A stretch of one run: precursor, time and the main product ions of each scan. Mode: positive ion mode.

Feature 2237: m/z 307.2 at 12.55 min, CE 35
-----
291.0 | 5
306.9 | 999
-----

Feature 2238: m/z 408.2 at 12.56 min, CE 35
-----
210.8 | 66
228.7 | 999
389.5 | 23
390.4 | 250
407.9 | 17
-----

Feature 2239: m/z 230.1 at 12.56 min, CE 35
-----
181.9 | 25
193.8 | 44
211.8 | 113
229.8 | 999
-----

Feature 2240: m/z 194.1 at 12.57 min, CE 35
-----
165.9 | 52
193.8 | 999
-----

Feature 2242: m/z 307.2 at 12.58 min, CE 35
-----
306.9 | 999
-----

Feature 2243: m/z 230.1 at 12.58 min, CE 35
-----
181.8 | 21
193.9 | 36
211.8 | 102
212.9 | 8
229.8 | 999
-----

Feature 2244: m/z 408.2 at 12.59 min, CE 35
-----
210.8 | 66
228.8 | 999
389.4 | 19
390.5 | 314
407.9 | 11
-----

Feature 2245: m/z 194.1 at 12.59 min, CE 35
-----
165.9 | 35
193.8 | 999
-----

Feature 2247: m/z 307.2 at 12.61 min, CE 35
-----
291.0 | 7
306.9 | 999
-----

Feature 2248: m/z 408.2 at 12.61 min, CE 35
-----
210.9 | 60
228.7 | 999
389.6 | 44
390.4 | 309
-----

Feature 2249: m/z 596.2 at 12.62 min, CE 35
-----
210.8 | 25
228.7 | 116
240.7 | 30
242.8 | 39
246.8 | 62
258.5 | 104
264.7 | 827
276.5 | 14
284.5 | 53
294.7 | 618
354.9 | 20
372.8 | 54
389.8 | 33
390.7 | 242
425.7 | 94
426.6 | 999
443.8 | 16
445.3 | 21
446.5 | 26
577.9 | 39
579.0 | 12
596.0 | 45
-----

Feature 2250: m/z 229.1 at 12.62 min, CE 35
-----
192.8 | 42
210.8 | 999
228.8 | 794
-----

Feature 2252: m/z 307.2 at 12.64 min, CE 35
-----
291.0 | 5
307.0 | 999
-----

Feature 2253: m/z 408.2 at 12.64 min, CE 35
-----
210.8 | 67
228.7 | 999
389.6 | 82
390.5 | 299
408.0 | 17
-----

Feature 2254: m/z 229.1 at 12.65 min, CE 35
-----
168.7 | 16
192.8 | 49
210.8 | 999
211.9 | 24
228.8 | 762
-----

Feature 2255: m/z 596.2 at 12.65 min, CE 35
-----
210.7 | 22
228.8 | 81
240.6 | 22
242.7 | 47
246.6 | 67
258.1 | 31
258.8 | 79
264.6 | 881
276.5 | 15
283.5 | 17
284.4 | 92
294.6 | 639
354.8 | 11
372.8 | 42
390.5 | 283
415.9 | 12
425.9 | 181
426.5 | 999
433.8 | 12
443.6 | 12
577.9 | 13
596.1 | 52
-----

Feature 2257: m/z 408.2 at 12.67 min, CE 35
-----
210.9 | 55
228.7 | 999
389.7 | 62
390.6 | 355
408.0 | 16
-----

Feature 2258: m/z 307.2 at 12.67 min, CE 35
-----
288.8 | 5
306.9 | 999
-----

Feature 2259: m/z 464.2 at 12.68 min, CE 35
-----
152.7 | 752
170.9 | 20
240.6 | 13
258.6 | 75
283.1 | 23
284.3 | 275
294.7 | 999
311.9 | 13
312.9 | 14
313.6 | 26
314.4 | 61
443.8 | 11
445.0 | 19
446.1 | 191
463.9 | 12
-----

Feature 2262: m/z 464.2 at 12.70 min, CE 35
-----
152.7 | 858
170.9 | 13
240.7 | 21
258.7 | 58
283.1 | 22
283.8 | 65
284.5 | 274
294.2 | 101
294.8 | 999
312.9 | 27
313.9 | 55
314.6 | 32
445.0 | 36
446.1 | 194
463.8 | 16
-----

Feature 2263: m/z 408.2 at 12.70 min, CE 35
-----
210.9 | 51
228.7 | 999
389.1 | 20
389.7 | 22
390.5 | 357
407.9 | 29
-----

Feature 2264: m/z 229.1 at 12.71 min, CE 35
-----
168.7 | 11
192.8 | 42
210.8 | 999
211.9 | 12
228.8 | 880
-----

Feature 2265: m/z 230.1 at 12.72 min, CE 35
-----
181.9 | 26
193.8 | 45
211.8 | 127
212.8 | 6
229.8 | 999
-----

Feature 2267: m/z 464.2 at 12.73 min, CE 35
-----
152.7 | 766
240.6 | 14
258.7 | 54
282.6 | 14
283.5 | 39
284.4 | 256
294.7 | 999
311.9 | 14
313.2 | 32
314.4 | 65
444.7 | 14
445.3 | 20
446.1 | 155
-----

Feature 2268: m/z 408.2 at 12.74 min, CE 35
-----
210.9 | 46
228.8 | 999
231.9 | 11
371.9 | 14
389.2 | 27
390.3 | 391
407.9 | 43
-----

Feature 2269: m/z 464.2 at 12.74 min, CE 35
-----
152.7 | 848
153.7 | 526
258.4 | 54
259.8 | 83
283.1 | 22
284.5 | 276
285.4 | 270
294.7 | 842
295.8 | 999
312.2 | 22
313.0 | 11
313.8 | 44
314.6 | 60
315.4 | 51
374.8 | 12
418.9 | 12
429.1 | 10
444.9 | 15
446.3 | 122
447.1 | 340
455.5 | 11
-----

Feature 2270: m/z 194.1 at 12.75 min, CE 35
-----
165.9 | 48
193.8 | 999
-----

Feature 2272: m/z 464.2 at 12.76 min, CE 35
-----
152.7 | 769
240.8 | 15
258.6 | 68
283.1 | 21
284.3 | 263
294.7 | 999
311.6 | 10
313.1 | 13
313.9 | 44
314.6 | 32
445.1 | 27
446.1 | 135
-----

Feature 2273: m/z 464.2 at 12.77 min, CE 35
-----
152.7 | 822
153.7 | 613
240.3 | 22
241.3 | 12
258.7 | 62
259.8 | 59
283.1 | 47
283.8 | 58
284.5 | 210
285.4 | 286
294.7 | 763
295.7 | 999
313.1 | 30
314.0 | 48
315.1 | 89
315.7 | 18
419.0 | 12
429.1 | 20
445.1 | 17
446.2 | 92
447.0 | 394
464.4 | 22
-----

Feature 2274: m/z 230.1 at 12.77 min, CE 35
-----
181.8 | 28
193.9 | 48
211.7 | 117
229.8 | 999
-----

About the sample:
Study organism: Solanum lycopersicum
Instrument: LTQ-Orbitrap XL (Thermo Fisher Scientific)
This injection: tissue: fruit; dev stage: stage 1 fruit; organism: Solanum lycopersicum; cultivar: Micro-Tom; ecotype: Micro-Tom
Dataset: Comparison of tomato fruit metabolites among fruit maturation
